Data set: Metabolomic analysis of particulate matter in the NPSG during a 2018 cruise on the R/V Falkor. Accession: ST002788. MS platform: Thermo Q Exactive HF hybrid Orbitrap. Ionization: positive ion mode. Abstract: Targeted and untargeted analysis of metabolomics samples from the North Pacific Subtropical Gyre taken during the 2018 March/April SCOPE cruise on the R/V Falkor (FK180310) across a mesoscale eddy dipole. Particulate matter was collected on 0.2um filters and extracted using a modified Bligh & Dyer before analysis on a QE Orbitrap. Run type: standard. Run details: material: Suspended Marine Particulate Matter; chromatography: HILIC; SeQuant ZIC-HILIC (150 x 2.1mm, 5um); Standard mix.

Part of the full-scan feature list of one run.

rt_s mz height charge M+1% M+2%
122 100.076 8.2e5 - - -
122 255.123 1.4e5 - - -
123 137.096 5.1e5 - - -
123 197.117 2.6e5 - - -
125 99.081 1.8e5 - - -
125 156.102 1.0e5 - - -
126 144.102 1.2e5 - - -
127 179.107 3.3e5 - - -
127 225.112 2.0e5 - - -
127 151.112 2.0e5 - - -
127 135.081 1.6e5 - - -
127 138.091 3.6e6 1 9 -
127 99.044 4.4e5 - - -
127 153.091 3.9e5 - - -
127 302.196 1.4e5 - - -
128 169.086 1.4e6 1 10 -
128 171.102 3.8e5 - - -
128 169.050 2.8e5 - - -
128 218.139 2.0e5 - - -
128 195.102 1.7e5 - - -
129 123.081 2.7e6 - - -
129 97.065 1.3e6 - - -
129 111.081 1.1e6 - - -
129 183.102 7.7e5 1 10 -
129 227.128 7.5e5 1 13 -
129 109.065 6.5e5 1 8 -
129 115.076 5.7e5 - - -
129 125.096 3.1e5 - - -
129 165.091 2.9e5 - - -
129 308.170 2.9e5 - - -
129 139.112 2.8e5 - - -
129 243.123 2.5e5 - - -
129 111.044 2.2e5 - - -
129 202.180 2.0e5 - - -
129 185.117 1.7e5 - - -
129 261.133 1.4e5 - - -
129 133.101 1.3e5 - - -
129 273.133 1.2e5 - - -
129 187.144 1.2e5 - - -
129 320.170 1.1e5 - - -
129 306.155 1.0e5 - - -
130 239.139 1.2e6 1 12 17
130 95.086 8.1e5 1 7 -
130 139.075 5.8e5 - - -
130 132.102 5.3e5 - - -
130 127.075 3.4e5 - - -
130 125.060 2.9e5 - - -
130 167.107 2.7e5 - - -
130 185.081 2.7e5 - - -
130 199.097 2.7e5 - - -
130 181.086 2.4e5 - - -
130 290.160 2.3e5 - - -
130 153.055 2.3e5 - - -
130 264.144 2.2e5 - - -
130 157.086 2.2e5 - - -
130 187.097 2.0e5 - - -
130 167.070 1.9e5 - - -
130 110.060 1.8e5 - - -
130 151.075 1.4e5 - - -
130 149.096 1.4e5 - - -
130 81.070 1.4e5 - - -
130 121.065 1.3e5 - - -
130 301.164 1.3e5 - - -
130 186.113 1.2e5 - - -
130 169.134 1.2e5 - - -
130 227.091 9.9e4 - - -
130 172.097 9.8e4 - - -
130 203.092 9.8e4 - - -
131 112.076 2.7e5 - - -
131 247.167 2.1e5 - - -
132 155.070 2.4e5 - - -
132 173.081 1.2e5 - - -
135 168.066 4.3e5 - - -
135 171.065 2.2e5 - - -
135 212.128 1.5e5 - - -
136 152.071 1.3e6 1 10 -
136 130.086 3.4e5 - - -
136 225.207 1.1e5 - - -
137 94.546 2.1e5 - - -
137 97.992 4.7e5 - - -
138 116.118 1.3e5 - - -
139 298.097 4.3e6 1 11 4
140 166.046 3.6e5 1 12 15
140 204.087 1.3e5 - - -
141 136.062 3.2e5 - - -
145 239.175 2.6e5 - - -
147 72.081 2.5e5 - - -
148 118.032 2.3e6 1 5 5
148 90.038 1.3e6 1 3 -
148 286.070 1.7e5 - - -
149 368.013 2.4e5 - - -
153 243.098 1.4e5 - - -
155 127.050 1.5e6 1 6 -
155 306.093 1.0e5 - - -
160 177.040 1.5e5 - - -
163 223.046 3.4e5 - - -
185 128.954 1.4e6 - - -
185 355.934 4.6e5 - - -
187 147.085 1.3e5 - - -
189 144.982 3.5e6 1 5 44
189 233.915 3.4e5 - - -
189 235.913 2.9e5 - - -
190 353.936 1.0e6 - - -
193 76.040 5.8e5 - - -
196 190.071 3.4e5 - - -
197 146.081 1.7e6 - - -
197 131.070 1.3e5 - - -
199 313.045 1.1e5 - - -
200 150.055 1.3e5 - - -
202 280.263 2.1e5 - - -
207 373.093 2.8e5 - - -
207 318.191 2.4e5 - - -
207 380.228 2.2e5 1 22 -
207 320.207 1.9e5 - - -
207 362.217 1.9e5 - - -
207 392.228 1.6e5 - - -
207 352.197 1.2e5 - - -
210 334.186 3.1e5 - - -
210 253.143 1.5e5 - - -
211 210.160 1.4e5 - - -
212 364.233 1.3e5 - - -
212 366.212 1.1e5 - - -
213 306.191 2.0e5 - - -
214 251.991 3.7e5 - - -
218 72.081 2.5e5 - - -
218 195.138 2.4e5 - - -
220 231.968 1.5e5 - - -
221 215.164 1.7e5 - - -
221 173.081 3.9e5 - - -
221 209.117 1.7e5 - - -
222 122.097 3.7e6 - - -
222 304.175 1.9e5 - - -
222 324.202 1.9e5 - - -
222 213.112 1.7e5 - - -
222 188.128 1.6e5 - - -
222 271.154 1.5e5 - - -
222 231.243 1.3e5 - - -
222 251.985 1.2e5 - - -
222 233.071 1.2e5 - - -
222 209.154 1.1e5 - - -
223 232.154 1.2e8 1 12 1
223 250.988 1.7e7 - - -
223 312.041 2.3e6 - - -
223 268.014 1.2e6 - - -
223 336.202 3.6e5 - - -
223 292.014 2.5e5 - - -
223 322.186 2.2e5 - - -
223 378.212 1.9e5 - - -
223 376.233 1.5e5 - - -
223 255.159 1.4e5 - - -
223 241.154 1.4e5 - - -
223 260.149 1.4e5 - - -
223 169.122 1.3e5 - - -
224 229.143 1.8e5 - - -
224 223.133 1.3e5 - - -
225 265.003 1.2e6 - - -
225 85.029 6.4e5 - - -
225 239.128 2.1e5 - - -
225 87.092 1.9e5 - - -
225 257.138 1.6e5 - - -
225 267.159 1.5e5 - - -
226 348.202 1.7e5 - - -
226 285.170 1.4e5 - - -
226 241.107 1.1e5 - - -
226 203.103 1.0e5 - - -
227 266.223 1.3e5 - - -
227 368.228 1.1e5 - - -
228 213.149 1.6e5 - - -
236 150.091 9.9e4 - - -
237 318.166 1.1e5 - - -
238 95.024 1.3e5 - - -
244 138.069 1.3e5 - - -
245 387.046 1.7e5 - - -
245 151.148 1.1e5 - - -
246 119.035 6.5e5 - - -
246 125.082 2.5e5 - - -
246 135.978 2.0e5 - - -
246 136.144 1.6e5 - - -
246 135.653 1.1e5 - - -
246 136.473 1.1e5 - - -
247 95.050 1.2e5 - - -
248 136.062 1.2e8 1 6 -
248 137.059 2.2e6 1 7 -
248 386.042 2.0e6 - - -
248 92.037 1.2e6 - - -
248 521.097 6.7e5 1 18 -
248 447.095 5.5e5 - - -
248 85.077 1.3e5 - - -
248 431.100 1.1e5 - - -
248 274.274 1.1e5 - - -
251 138.069 1.2e5 - - -
254 61.040 7.7e5 - - -
262 114.066 6.7e5 - - -
266 132.066 1.4e6 1 5 -
266 76.040 6.1e5 - - -
266 114.055 1.1e5 - - -
267 128.954 8.2e5 - - -
267 181.170 2.8e5 - - -
267 119.086 2.5e5 - - -
267 193.122 2.3e5 - - -
267 140.082 1.6e5 - - -
267 161.096 1.1e5 - - -
267 147.117 1.1e5 - - -
267 179.143 9.8e4 - - -
286 218.139 3.7e7 1 11 1
287 159.065 1.3e5 - - -
304 270.109 1.2e5 - - -
305 166.086 5.8e6 1 1 -
305 103.055 5.8e5 1 10 -
305 416.067 2.0e5 - - -
306 120.081 5.6e6 1 9 -
306 167.090 5.4e5 - - -
306 93.070 2.0e5 - - -
307 91.030 1.3e5 - - -
314 72.081 2.3e5 - - -
336 144.102 1.2e7 - - -
339 145.105 9.1e5 - - -
342 244.111 2.1e5 - - -
349 151.144 3.7e5 - - -
349 401.125 2.7e5 - - -
349 76.076 1.8e7 1 3 -
350 326.056 1.6e5 - - -
355 60.082 1.0e6 1 11 -
361 388.208 1.0e5 - - -
368 72.081 2.2e5 - - -
376 170.118 2.0e5 - - -
378 135.117 1.2e5 - - -
378 364.197 1.0e5 - - -
378 119.086 1.8e5 - - -
380 247.167 1.1e5 - - -
381 204.123 7.3e7 1 10 -
381 152.071 8.2e5 1 9 -
381 85.029 6.0e5 - - -
382 102.128 3.8e5 - - -
382 145.050 1.6e5 - - -
385 148.060 4.4e5 - - -
386 118.086 9.5e7 1 6 -
386 119.084 3.7e5 - - -
386 117.756 1.0e5 - - -
386 118.419 9.9e4 - - -
387 232.154 1.8e6 - - -
387 136.062 8.3e5 - - -
387 218.139 7.8e5 - - -
387 128.954 7.1e5 - - -
387 62.982 2.6e5 - - -
387 103.087 1.0e5 - - -
388 118.019 1.5e5 - - -
389 124.076 3.1e5 - - -
389 162.076 1.8e5 - - -
389 118.153 1.0e5 - - -
390 166.098 1.1e5 - - -
392 76.040 3.1e5 - - -
392 118.050 2.9e5 - - -
392 245.139 1.1e5 - - -
393 132.102 5.9e6 1 7 -
394 236.124 2.3e5 - - -
395 86.097 2.1e6 1 5 -
395 382.082 2.7e5 - - -
395 137.027 1.9e5 - - -
400 100.076 6.4e5 - - -
410 104.053 4.5e5 - - -
411 133.032 1.8e6 1 5 5
411 400.039 1.8e5 - - -
411 84.045 1.2e5 - - -
412 150.058 7.1e6 1 6 5
415 102.055 1.2e5 - - -
415 130.050 6.4e5 - - -
415 94.546 2.8e5 - - -
415 213.054 1.8e5 - - -
416 234.072 1.0e5 - - -
418 138.055 1.3e7 1 8 -
425 94.546 3.1e5 - - -
427 106.050 1.4e5 - - -
430 171.065 1.7e5 - - -
431 94.546 3.1e5 - - -
431 244.111 1.1e5 - - -
439 105.069 1.1e5 - - -
443 266.123 2.2e6 1 10 -
443 234.097 2.9e5 - - -
443 95.049 1.1e5 - - -
446 104.015 1.4e5 - - -
450 95.050 9.9e4 - - -
451 104.071 4.5e7 1 0 -
451 105.074 1.9e6 1 10 -
451 354.051 4.3e5 - - -
451 94.546 3.6e5 - - -
452 208.093 1.3e5 - - -
453 105.070 1.1e5 - - -
456 61.040 7.0e5 - - -
460 171.113 1.0e6 - - -
462 105.070 1.1e5 - - -
465 222.109 2.1e5 - - -
468 118.086 4.8e6 1 6 -
468 72.081 1.9e6 1 4 -
470 368.067 1.7e5 - - -
488 220.093 1.8e5 - - -
489 116.071 3.0e7 1 5 -
489 70.066 3.0e6 1 5 -
489 366.051 6.4e5 - - -
492 62.061 7.1e6 - - -
492 122.006 3.7e6 1 12 14
492 204.123 2.1e6 - - -
492 232.154 1.6e6 - - -
492 218.139 7.7e5 - - -
492 87.092 7.6e5 - - -
492 136.062 7.4e5 - - -
492 64.016 5.9e5 - - -
492 272.970 4.7e5 - - -
492 163.033 4.1e5 - - -
492 129.102 3.9e5 - - -
492 73.077 3.6e5 - - -
492 89.071 3.1e5 - - -
492 75.056 3.1e5 - - -
492 103.087 3.0e5 - - -
492 144.102 2.5e5 - - -
492 126.103 2.4e5 - - -
492 105.074 2.2e5 - - -
492 106.087 2.0e5 - - -
492 140.082 1.9e5 - - -
492 156.991 1.6e5 - - -
492 128.082 1.6e5 - - -
492 85.077 1.5e5 - - -
492 221.023 1.3e5 - - -
492 103.051 1.2e5 - - -
492 223.987 1.1e5 - - -
492 117.102 1.1e5 - - -
492 129.066 9.9e4 - - -
498 94.546 3.9e5 - - -
498 174.113 1.3e5 - - -
502 94.546 3.7e5 - - -
504 194.085 1.8e5 - - -
504 295.129 4.8e6 1 15 2
504 212.095 3.4e6 1 7 -
504 120.081 2.4e5 - - -
504 358.125 2.2e5 1 26 -
505 95.049 1.3e5 - - -
512 165.055 6.1e5 1 9 -
512 147.044 2.2e5 - - -
512 143.082 1.1e5 - - -
513 182.081 2.8e6 1 11 -
513 136.076 9.0e5 1 10 -
513 95.050 2.3e5 - - -
513 252.119 2.3e5 - - -
513 286.104 1.9e5 - - -
513 84.081 2.2e6 1 7 -
513 126.091 8.5e5 1 9 -
513 119.049 2.6e5 - - -
513 143.118 1.2e5 - - -
514 189.123 2.1e7 1 9 1
514 100.040 1.1e5 - - -
515 190.121 1.4e5 - - -
516 194.118 2.0e5 - - -
522 429.563 1.5e5 - - -
523 141.006 2.5e5 - - -
523 143.004 1.2e5 - - -
524 184.029 2.2e5 - - -
527 95.044 5.5e5 - - -
527 836.149 1.8e5 - - -
530 162.112 3.2e7 1 8 -
531 94.546 4.1e5 - - -
531 163.110 1.1e5 - - -
537 146.117 8.3e7 1 8 -
537 87.045 5.2e5 - - -
537 423.563 1.8e5 - - -
538 144.102 2.3e6 1 7 -
538 147.115 2.3e5 - - -
538 824.149 2.0e5 - - -
539 146.024 1.1e5 - - -
544 309.057 8.4e5 - - -
545 61.040 6.1e5 - - -
549 94.546 4.2e5 - - -
556 149.027 6.2e5 - - -
557 166.053 4.8e6 1 5 4
557 229.049 1.9e5 - - -
561 136.062 2.7e5 - - -
561 407.098 1.9e5 - - -
562 385.129 8.2e6 1 15 4
565 114.559 2.0e5 - - -
572 144.066 1.5e5 - - -
573 162.076 1.9e6 1 7 -
573 180.087 1.7e6 - - -
574 82.538 5.3e5 - - -
574 84.045 9.9e4 - - -
576 181.090 1.1e5 - - -
577 168.044 1.9e5 - - -
578 417.056 2.2e5 - - -
580 416.555 4.5e5 - - -
580 832.103 2.2e5 - - -
580 167.047 1.4e5 - - -
582 122.968 1.0e5 - - -
585 810.133 6.5e5 1 32 11
585 417.554 1.6e5 - - -
585 833.104 1.1e5 - - -
585 143.055 1.0e5 - - -
590 102.022 3.6e5 - - -
591 94.546 4.6e5 - - -
591 102.055 2.4e5 - - -
591 123.117 1.3e5 - - -
592 120.066 1.9e6 1 5 -
599 252.108 2.5e6 1 10 2
